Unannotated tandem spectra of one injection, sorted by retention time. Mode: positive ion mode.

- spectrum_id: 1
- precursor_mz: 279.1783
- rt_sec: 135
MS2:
84.0409 : 126; 84.0773 : 541; 86.0938 : 339
87.0977 : 31; 104.0485 : 61; 110.0695 : 56
116.0671 : 1000; 117.0681 : 45; 120.0767 : 98
129.0984 : 733; 130.1011 : 86; 165.1349 : 31
183.1437 : 51; 185.1602 : 85; 195.1068 : 50
197.1611 : 43; 201.1157 : 46; 208.1497 : 50
211.1371 : 30; 212.1321 : 104; 230.1436 : 218
231.1485 : 33; 240.1299 : 33; 248.1470 : 39
256.1613 : 68; 276.1198 : 30

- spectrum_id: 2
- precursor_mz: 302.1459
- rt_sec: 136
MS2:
84.0403 : 658; 84.0769 : 183; 86.0916 : 224
98.0544 : 90; 101.0660 : 72; 102.0495 : 94
110.0644 : 224; 115.0491 : 114; 115.0808 : 82
116.0652 : 177; 120.0730 : 96; 129.0960 : 105
130.0441 : 652; 132.0736 : 343; 136.0690 : 956
137.0691 : 80; 142.0596 : 72; 144.0735 : 273
147.0684 : 260; 159.0832 : 643; 160.0871 : 83
169.1255 : 466; 170.0522 : 156; 170.1277 : 81
188.0603 : 237; 197.1189 : 1000; 198.1213 : 76
205.0889 : 256; 215.1177 : 161; 227.0912 : 358
233.1174 : 344; 244.1167 : 735; 245.1212 : 73
261.1116 : 321; 287.1239 : 339; 288.1281 : 90

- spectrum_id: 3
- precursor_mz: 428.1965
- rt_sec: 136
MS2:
84.0401 : 177; 86.0919 : 230; 101.0656 : 199
102.0498 : 65; 104.0484 : 95; 110.0653 : 510
148.0801 : 78; 155.0842 : 122; 166.0531 : 147
181.0887 : 64; 183.1412 : 184; 196.0806 : 71
199.0979 : 115; 203.0841 : 63; 207.1131 : 104
211.1350 : 117; 213.1117 : 77; 217.1075 : 482
218.1125 : 64; 221.0918 : 67; 235.1074 : 127
241.0971 : 88; 252.0693 : 100; 266.1115 : 153
269.0931 : 479; 270.0972 : 73; 296.1461 : 214
302.1312 : 87; 314.1570 : 175; 316.1720 : 135
363.1606 : 120; 366.1538 : 129; 380.1531 : 1000
380.6538 : 373; 381.1505 : 121; 397.1465 : 188

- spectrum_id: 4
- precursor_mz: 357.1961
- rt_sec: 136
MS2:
84.0401 : 579; 84.0762 : 419; 85.0793 : 39
86.0918 : 1000; 87.0957 : 49; 101.0649 : 80
101.1015 : 52; 102.0501 : 298; 115.0804 : 261
129.0955 : 990; 130.0431 : 278; 130.0989 : 56
148.0527 : 699; 181.1245 : 79; 183.1422 : 81
197.1181 : 73; 198.1149 : 114; 200.1656 : 48
210.1487 : 90; 211.1360 : 47; 212.1328 : 37
213.1369 : 203; 214.1431 : 46; 226.1077 : 779
227.1322 : 111; 228.1586 : 145; 242.1379 : 35
261.1325 : 184; 261.1634 : 76; 294.1628 : 52
309.1743 : 39; 322.1609 : 91; 325.2094 : 84
339.1855 : 319; 340.1886 : 45; 342.2339 : 169

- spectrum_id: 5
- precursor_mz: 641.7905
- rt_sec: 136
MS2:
84.0410 : 44; 101.0655 : 57; 110.0659 : 160
155.0852 : 108; 166.0519 : 132; 181.0882 : 47
191.0711 : 45; 196.0813 : 48; 207.1123 : 80
217.1080 : 437; 218.1095 : 54; 235.1076 : 187
241.1011 : 72; 244.1556 : 39; 252.0701 : 95
266.1117 : 110; 269.0932 : 400; 270.0928 : 43
276.0964 : 49; 294.1042 : 54; 302.1360 : 55
314.1564 : 1000; 315.1585 : 174; 363.1587 : 110
380.1519 : 55; 397.1453 : 218; 398.1499 : 53
471.2191 : 44; 485.2159 : 169; 485.7205 : 92
486.2242 : 50; 533.7394 : 106; 534.2423 : 60
573.2844 : 44; 633.2811 : 46; 641.7911 : 547

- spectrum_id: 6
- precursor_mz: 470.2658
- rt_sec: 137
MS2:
84.0386 : 29; 84.0750 : 31; 86.0899 : 181
110.0634 : 51; 120.0733 : 19; 126.0447 : 20
127.0778 : 56; 129.0927 : 27; 130.0406 : 81
147.0657 : 220; 155.0713 : 61; 169.1226 : 75
183.1363 : 315; 184.1399 : 26; 197.1168 : 57
211.1297 : 302; 212.1352 : 32; 217.1020 : 20
226.1386 : 26; 244.1143 : 43; 244.1480 : 24
254.1334 : 38; 260.1427 : 111; 268.1459 : 22
302.1502 : 149; 303.1560 : 21; 324.2060 : 99
325.2040 : 31; 339.2164 : 116; 357.1890 : 424
358.1917 : 68; 359.1677 : 68; 367.2086 : 83
368.2142 : 23; 468.2516 : 42; 470.2661 : 1000

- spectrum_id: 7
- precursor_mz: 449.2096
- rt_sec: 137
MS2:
84.0381 : 30; 84.0741 : 39; 86.0902 : 58
110.0641 : 128; 116.0627 : 33; 120.0728 : 51
129.0927 : 44; 136.0672 : 48; 143.1088 : 79
187.0948 : 39; 217.1043 : 35; 266.1068 : 49
278.1303 : 33; 279.1153 : 1000; 280.1190 : 128
379.6620 : 86; 380.1624 : 34; 393.6604 : 34
419.6921 : 74; 420.1936 : 36

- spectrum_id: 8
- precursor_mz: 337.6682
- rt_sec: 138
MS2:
84.0373 : 107; 84.0731 : 238; 86.0889 : 69
110.0613 : 108; 116.0602 : 408; 120.0703 : 107
129.0915 : 124; 130.0387 : 225; 136.0638 : 336
143.1059 : 723; 144.1089 : 44; 147.0635 : 244
171.0975 : 173; 181.1178 : 48; 227.0834 : 131
233.1083 : 194; 244.1082 : 1000; 244.1455 : 57
245.1092 : 93; 261.1004 : 149; 268.1428 : 59
281.1742 : 41; 299.1808 : 147

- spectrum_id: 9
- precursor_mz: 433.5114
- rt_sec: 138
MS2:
84.0368 : 254; 84.0738 : 122; 86.0879 : 341
101.0603 : 104; 102.0465 : 112; 110.0616 : 508
120.0694 : 79; 129.0919 : 79; 148.0702 : 70
155.0795 : 73; 166.0455 : 68; 183.1310 : 125
193.0911 : 91; 199.0912 : 143; 207.1016 : 74
217.0995 : 416; 219.1181 : 80; 221.0837 : 285
233.1111 : 114; 235.0980 : 85; 244.1089 : 128
244.1430 : 85; 257.0842 : 91; 266.0991 : 89
278.1206 : 76; 285.0783 : 138; 296.1327 : 143
310.1158 : 91; 314.1469 : 147; 319.8001 : 102
324.1100 : 91; 374.1429 : 124; 388.1353 : 1000
389.1366 : 127; 413.1261 : 84; 427.8375 : 68

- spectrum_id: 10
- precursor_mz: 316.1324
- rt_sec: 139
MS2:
84.0354 : 83; 84.0715 : 67; 86.0867 : 63
102.0439 : 30; 104.0413 : 190; 112.0742 : 167
115.0743 : 37; 120.0673 : 81; 129.0893 : 94
130.0361 : 82; 140.0670 : 44; 141.0870 : 61
157.0924 : 51; 183.1048 : 176; 188.0742 : 209
195.0571 : 63; 197.1085 : 35; 200.1299 : 208
201.1023 : 149; 202.0693 : 36; 213.0659 : 143
227.0888 : 98; 229.1310 : 341; 230.1332 : 41
240.1096 : 56; 255.0835 : 69; 272.1072 : 1000
273.1088 : 105; 292.1298 : 31

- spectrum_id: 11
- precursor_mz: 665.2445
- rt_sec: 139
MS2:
86.0872 : 141; 110.0598 : 142; 116.0584 : 39
129.0883 : 83; 136.0614 : 253; 140.0551 : 44
147.0611 : 45; 159.0607 : 46; 166.0426 : 39
183.0930 : 53; 185.0721 : 42; 201.1021 : 194
203.0816 : 1000; 204.0840 : 110; 207.0930 : 43
217.0579 : 52; 229.0941 : 388; 230.0955 : 50
235.0919 : 58; 244.1050 : 132; 245.0544 : 41
249.0713 : 40; 266.0970 : 40; 300.1238 : 332
301.1254 : 43; 314.1393 : 73; 366.1266 : 83
435.1786 : 241; 463.1697 : 301; 464.1733 : 97
605.2294 : 83; 653.7502 : 37; 662.2532 : 110
662.7545 : 627; 663.2531 : 376; 665.2491 : 187

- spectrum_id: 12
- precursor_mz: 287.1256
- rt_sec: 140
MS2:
86.0853 : 31; 112.0724 : 151; 113.0572 : 48
116.0560 : 1000; 117.0586 : 45; 120.0655 : 136
127.0705 : 150; 142.0800 : 325; 155.0628 : 65
156.0739 : 43; 157.0885 : 51; 169.0873 : 154
186.1118 : 220; 197.0797 : 54; 214.1036 : 686
215.1043 : 52; 217.1062 : 32

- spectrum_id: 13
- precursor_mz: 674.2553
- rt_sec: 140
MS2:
130.0307 : 61; 136.0562 : 47; 143.0974 : 59
147.0553 : 189; 171.0877 : 31; 227.0703 : 46
233.0952 : 162; 244.0946 : 1000; 245.0979 : 117
261.0865 : 72; 268.1273 : 51; 407.1363 : 30
431.1672 : 43; 504.1738 : 686; 505.1768 : 172
674.2556 : 179

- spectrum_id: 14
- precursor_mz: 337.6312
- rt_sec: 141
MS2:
84.0318 : 82; 86.0821 : 38; 116.0530 : 32
120.0625 : 110; 129.0833 : 46; 130.0310 : 197
136.0568 : 110; 143.0974 : 778; 144.1023 : 69
147.0542 : 242; 171.0883 : 167; 227.0715 : 102
233.0951 : 247; 233.1331 : 30; 244.0945 : 1000
245.0957 : 84; 261.0868 : 177; 268.1284 : 60

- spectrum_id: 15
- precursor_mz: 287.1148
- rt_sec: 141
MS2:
86.0826 : 97; 110.0538 : 47; 112.0679 : 127
113.0525 : 36; 116.0515 : 1000; 120.0604 : 124
127.0645 : 147; 129.0829 : 34; 142.0741 : 382
155.0569 : 81; 156.0696 : 40; 157.0840 : 66
169.0818 : 100; 186.1054 : 195; 197.0731 : 54
214.0960 : 643; 215.0973 : 48

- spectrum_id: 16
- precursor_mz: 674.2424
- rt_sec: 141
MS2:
130.0284 : 53; 136.0529 : 50; 143.0946 : 49
147.0522 : 178; 171.0852 : 37; 227.0659 : 56
233.0910 : 150; 244.0900 : 1000; 245.0917 : 109
261.0820 : 82; 268.1226 : 52; 431.1586 : 46
504.1649 : 677; 505.1643 : 208; 674.2405 : 199

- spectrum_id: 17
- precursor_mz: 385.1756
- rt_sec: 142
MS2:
86.0808 : 54; 127.0632 : 95; 155.0535 : 121
169.1031 : 33; 215.1004 : 1000; 216.1030 : 93
268.1169 : 48; 272.1115 : 361; 273.1149 : 40
385.1755 : 97

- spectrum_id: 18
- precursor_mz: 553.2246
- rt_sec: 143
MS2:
86.0794 : 48; 120.0571 : 83; 130.0237 : 59
136.0487 : 93; 147.0470 : 182; 169.0999 : 36
183.1132 : 104; 211.1022 : 130; 227.0572 : 45
244.0807 : 1000; 245.0652 : 430; 246.0694 : 41
283.0869 : 37; 310.1506 : 67; 343.1299 : 60
440.1625 : 34; 553.2245 : 718

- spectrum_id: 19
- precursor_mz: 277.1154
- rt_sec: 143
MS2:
84.0274 : 108; 84.0631 : 73; 86.0788 : 1000
87.0823 : 47; 110.0494 : 33; 120.0553 : 102
129.0775 : 44; 130.0240 : 155; 136.0484 : 46
147.0477 : 31; 166.0526 : 82; 169.1002 : 81
183.1132 : 107; 197.0895 : 31; 211.1028 : 187
215.0965 : 39; 227.0574 : 58; 244.0810 : 103

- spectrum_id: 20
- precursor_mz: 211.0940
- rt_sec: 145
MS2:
86.0759 : 131; 87.0794 : 12; 98.0364 : 53
113.0425 : 5; 114.0647 : 30; 126.0469 : 7
127.0576 : 6; 137.0377 : 6; 138.0945 : 71
139.0977 : 7; 153.0292 : 15; 154.0373 : 116
155.0429 : 18; 155.1167 : 36; 183.1053 : 96
184.1077 : 16; 194.0702 : 8; 211.0941 : 1000

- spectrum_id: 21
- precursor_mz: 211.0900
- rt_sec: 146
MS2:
86.0740 : 138; 87.0783 : 7; 98.0347 : 35
114.0618 : 27; 138.0924 : 38; 153.0272 : 12
154.0340 : 73; 155.0396 : 11; 155.1144 : 22
183.1024 : 116; 184.1062 : 10; 211.0901 : 1000

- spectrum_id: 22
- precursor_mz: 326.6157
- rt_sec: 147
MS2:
84.0209 : 73; 86.0725 : 326; 130.0142 : 137
147.0356 : 214; 169.0872 : 232; 185.1140 : 419
186.1162 : 41; 191.0943 : 47; 197.0744 : 152
211.0864 : 42; 213.1012 : 185; 227.0402 : 158
244.0623 : 1000; 245.0649 : 98; 310.1274 : 135

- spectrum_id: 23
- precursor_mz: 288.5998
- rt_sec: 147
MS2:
86.0728 : 260; 95.0328 : 43; 110.0407 : 1000
111.0443 : 63; 116.0384 : 702; 117.0417 : 42
138.0269 : 52; 178.0852 : 213; 179.0881 : 31
223.0944 : 375; 224.0981 : 34; 251.0817 : 448
252.0852 : 61

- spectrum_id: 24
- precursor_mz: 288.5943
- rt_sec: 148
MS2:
86.0710 : 291; 95.0320 : 32; 110.0388 : 1000
111.0409 : 55; 116.0362 : 764; 117.0394 : 36
138.0251 : 42; 161.0615 : 34; 178.0817 : 216
206.0688 : 31; 223.0901 : 401; 224.0921 : 43
251.0768 : 490; 252.0802 : 56

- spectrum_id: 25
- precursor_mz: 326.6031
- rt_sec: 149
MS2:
84.0182 : 74; 86.0691 : 379; 101.0388 : 33
128.0661 : 104; 130.0086 : 159; 147.0304 : 248
169.0804 : 249; 185.1064 : 470; 186.1095 : 53
191.0870 : 34; 197.0662 : 132; 211.0797 : 35
213.0936 : 210; 227.0307 : 154; 244.0528 : 1000
245.0558 : 100; 310.1148 : 151

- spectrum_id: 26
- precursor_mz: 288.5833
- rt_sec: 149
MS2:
86.0676 : 284; 110.0345 : 1000; 111.0371 : 60
116.0319 : 872; 117.0344 : 33; 138.0208 : 42
161.0564 : 42; 178.0747 : 198; 183.0888 : 35
223.0817 : 462; 224.0852 : 50; 251.0673 : 596
252.0702 : 70

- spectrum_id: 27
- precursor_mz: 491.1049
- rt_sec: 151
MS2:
136.0250 : 218; 229.0704 : 1000; 230.0730 : 172
235.0574 : 141; 263.0418 : 71

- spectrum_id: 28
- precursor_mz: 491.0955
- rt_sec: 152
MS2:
120.0340 : 35; 136.0226 : 228; 229.0660 : 1000
230.0687 : 119; 235.0529 : 104; 245.0333 : 107
263.0367 : 59; 344.0487 : 32

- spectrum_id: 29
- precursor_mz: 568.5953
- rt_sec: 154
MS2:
84.0448 : 38; 86.0591 : 67; 115.0370 : 49
129.0472 : 97; 133.0037 : 32; 197.0447 : 42
198.0398 : 84; 212.9959 : 80; 226.0228 : 190
230.0155 : 1000; 231.0160 : 111; 339.0590 : 78
468.0476 : 50

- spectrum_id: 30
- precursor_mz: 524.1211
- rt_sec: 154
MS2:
86.0596 : 199; 116.0206 : 356; 120.0292 : 30
169.0609 : 788; 170.0632 : 84; 183.0719 : 37
185.0853 : 255; 197.0445 : 1000; 198.0472 : 118
211.0540 : 48; 213.0702 : 216; 215.0479 : 101
229.0572 : 50; 310.0806 : 370; 311.0851 : 57
312.0590 : 893; 313.0624 : 182; 326.0695 : 37
381.1244 : 80; 409.1063 : 290; 410.1113 : 65
425.0943 : 54

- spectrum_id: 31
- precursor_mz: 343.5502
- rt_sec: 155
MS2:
86.0567 : 135; 111.0408 : 31; 112.0360 : 183
116.0177 : 82; 120.0266 : 160; 127.0302 : 179
132.0423 : 91; 132.9998 : 39; 142.0342 : 281
154.0289 : 41; 155.0128 : 84; 156.0251 : 149
157.0392 : 76; 169.0328 : 187; 183.0307 : 50
183.0678 : 53; 185.0847 : 49; 186.0520 : 212
197.0173 : 107; 214.0335 : 375; 215.0368 : 61
217.0356 : 95; 229.0532 : 1000; 230.0536 : 122
231.0657 : 39; 243.0247 : 52; 294.0272 : 31
310.0622 : 46; 311.0446 : 71

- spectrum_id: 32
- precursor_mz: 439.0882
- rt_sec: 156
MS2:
86.0564 : 317; 98.0137 : 35; 116.0163 : 181
125.9959 : 33; 183.0642 : 441; 184.0670 : 50
211.0465 : 1000; 212.0490 : 94; 213.0608 : 46
229.0487 : 352; 230.0518 : 46; 296.0957 : 36
324.0788 : 529; 325.0814 : 89; 326.0565 : 327
327.0600 : 53; 439.0886 : 679

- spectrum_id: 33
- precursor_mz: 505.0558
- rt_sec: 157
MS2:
86.0541 : 91; 136.0090 : 168; 226.0103 : 43
229.0442 : 1000; 230.0027 : 267; 230.0474 : 117
249.0404 : 101; 277.0226 : 33

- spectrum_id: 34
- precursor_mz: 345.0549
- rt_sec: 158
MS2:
86.0549 : 313; 95.0143 : 36; 110.0180 : 1000
111.0178 : 47; 116.0145 : 469; 137.9996 : 63
165.9821 : 95; 178.0479 : 341; 179.0524 : 35
183.0617 : 55; 206.0289 : 39; 211.0431 : 49
217.0462 : 78; 223.0480 : 486; 224.0516 : 63
229.0440 : 582; 230.0481 : 46; 234.0128 : 65
251.0294 : 800; 252.0315 : 89; 261.0104 : 41
319.0602 : 33

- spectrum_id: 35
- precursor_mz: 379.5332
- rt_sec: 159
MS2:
84.0058 : 249; 86.0569 : 62; 102.0074 : 453
118.0317 : 1000; 119.0338 : 55; 120.0253 : 391
141.0367 : 142; 143.0519 : 590; 144.0537 : 55
169.0195 : 127; 169.0553 : 97; 171.0336 : 461
172.0357 : 45; 183.0289 : 180; 194.0338 : 69
197.0383 : 90; 199.0151 : 236; 217.0334 : 886
218.0373 : 135; 219.0487 : 92; 226.9978 : 581
228.0017 : 70; 229.0127 : 347; 229.0506 : 64
244.0186 : 59; 245.0157 : 657; 246.0200 : 114
247.0167 : 73; 268.0430 : 560; 269.0468 : 82
316.0182 : 84; 326.0200 : 184; 342.0234 : 90
344.0246 : 686; 345.0237 : 88; 374.0050 : 50

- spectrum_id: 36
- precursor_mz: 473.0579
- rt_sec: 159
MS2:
120.0255 : 62; 217.0339 : 153; 229.0493 : 1000
230.0516 : 122; 245.0159 : 117; 376.0504 : 71
473.0596 : 72

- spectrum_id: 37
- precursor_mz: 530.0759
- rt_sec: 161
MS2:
120.0301 : 75; 127.0331 : 259; 155.0165 : 292
229.0591 : 1000; 230.0616 : 168; 274.0404 : 48
284.0200 : 41; 302.0238 : 164; 376.0662 : 109
399.0360 : 55; 530.0759 : 190

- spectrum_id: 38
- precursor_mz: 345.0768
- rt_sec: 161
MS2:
83.0274 : 40; 86.0612 : 365; 95.0201 : 50
110.0248 : 1000; 111.0240 : 52; 112.0371 : 35
114.0440 : 71; 116.0225 : 527; 136.0239 : 36
138.0106 : 70; 161.0452 : 55; 165.9906 : 134
169.0372 : 62; 169.0598 : 39; 178.0600 : 316
179.0606 : 55; 183.0683 : 64; 197.0497 : 58
206.0461 : 35; 211.0524 : 64; 217.0573 : 179
223.0622 : 563; 224.0650 : 61; 227.0803 : 62
229.0586 : 805; 230.0610 : 106; 231.0546 : 41
234.0267 : 109; 244.0294 : 34; 251.0003 : 43
251.0449 : 847; 252.0464 : 63; 255.0624 : 81
261.0268 : 51; 319.0856 : 56; 342.0739 : 39

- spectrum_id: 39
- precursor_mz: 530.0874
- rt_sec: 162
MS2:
120.0327 : 79; 127.0360 : 304; 155.0199 : 262
229.0641 : 1000; 230.0672 : 117; 274.0467 : 34
284.0276 : 35; 302.0308 : 111; 376.0745 : 74
399.0457 : 38; 530.0878 : 152

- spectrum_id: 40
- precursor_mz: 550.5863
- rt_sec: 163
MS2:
120.0348 : 33; 127.0390 : 42; 133.0104 : 48
136.0243 : 262; 155.0231 : 184; 183.0805 : 92
213.0075 : 93; 217.0524 : 143; 230.0274 : 1000
231.0295 : 123; 235.0559 : 183; 240.0804 : 34
245.0362 : 73; 252.0392 : 37; 263.0403 : 82
337.0979 : 131; 360.0567 : 39; 365.0816 : 173
366.0826 : 42; 399.0527 : 38

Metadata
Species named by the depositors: Escherichia coli
Acquired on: maXis 4G
Medium: tryptic soy broth
Material: culture supernatant
Extract: solid-phase extraction, methanol eluate
Dataset: AMG Bloom Attack
Tags: bacteria, cultures, bloom
MassIVE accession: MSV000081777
